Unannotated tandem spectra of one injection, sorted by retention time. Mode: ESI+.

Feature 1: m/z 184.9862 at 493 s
strong (>30%): 99.969 114.958 115.006 115.961 116.967 132.969 133.977 140.996 148.968 161.972 162.990 178.992 179.984 184.987
medium (5-30%): 143.956 167.086

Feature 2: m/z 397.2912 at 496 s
strong (>30%): 125.041 190.906 192.939 210.822 227.930 229.074 231.104 239.874 284.782 285.155 296.296 298.806 306.052 336.193 352.187 355.287 367.211 380.316

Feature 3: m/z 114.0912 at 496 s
strong (>30%): 114.091
medium (5-30%): 114.148

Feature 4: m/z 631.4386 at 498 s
strong (>30%): 631.437
medium (5-30%): 208.916 319.805 328.809 357.776 362.829 388.667 400.227 424.715 434.195 483.349 562.762 586.719 588.029 589.109 606.070 628.517 629.477

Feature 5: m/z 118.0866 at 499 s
strong (>30%): 107.016 118.086
medium (5-30%): 107.113

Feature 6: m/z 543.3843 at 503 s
strong (>30%): 543.386
medium (5-30%): 181.944 183.061 228.888 238.899 244.074 285.276 321.019 363.916 406.475 416.707 459.128 463.791 514.260 522.861 540.391 540.842 541.267

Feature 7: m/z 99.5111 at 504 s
strong (>30%): 78.996 97.007 99.510
weak (<5%): 81.965

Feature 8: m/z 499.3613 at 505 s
strong (>30%): 499.362
medium (5-30%): 90.972 163.904 168.048 173.140 184.890 290.829 291.874 294.926 300.052 362.931 391.773 405.278 409.249 441.307 446.749 496.302 497.280

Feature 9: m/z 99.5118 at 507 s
strong (>30%): 97.008 99.511
medium (5-30%): 79.001 79.465 80.428 91.506

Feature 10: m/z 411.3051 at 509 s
strong (>30%): 411.307
medium (5-30%): 90.974 95.085 167.068 194.979 216.916 241.976 265.145 277.728 284.813 284.839 300.820 301.148 348.159 373.225 374.235 381.225 409.378

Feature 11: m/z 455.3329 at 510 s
strong (>30%): 125.031 166.085 184.890 304.816 377.260 385.815 390.802 395.208 407.691 411.081 413.265 433.826 453.521 455.330
medium (5-30%): 449.370 452.494

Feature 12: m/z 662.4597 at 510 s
strong (>30%): 90.064 98.103 144.080 167.035 209.115 221.147 308.862 337.098 368.836 380.046 382.246 400.326 415.863 471.327 603.029 608.382 613.334 659.529

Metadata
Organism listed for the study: Homo sapiens
MS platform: maXis
Study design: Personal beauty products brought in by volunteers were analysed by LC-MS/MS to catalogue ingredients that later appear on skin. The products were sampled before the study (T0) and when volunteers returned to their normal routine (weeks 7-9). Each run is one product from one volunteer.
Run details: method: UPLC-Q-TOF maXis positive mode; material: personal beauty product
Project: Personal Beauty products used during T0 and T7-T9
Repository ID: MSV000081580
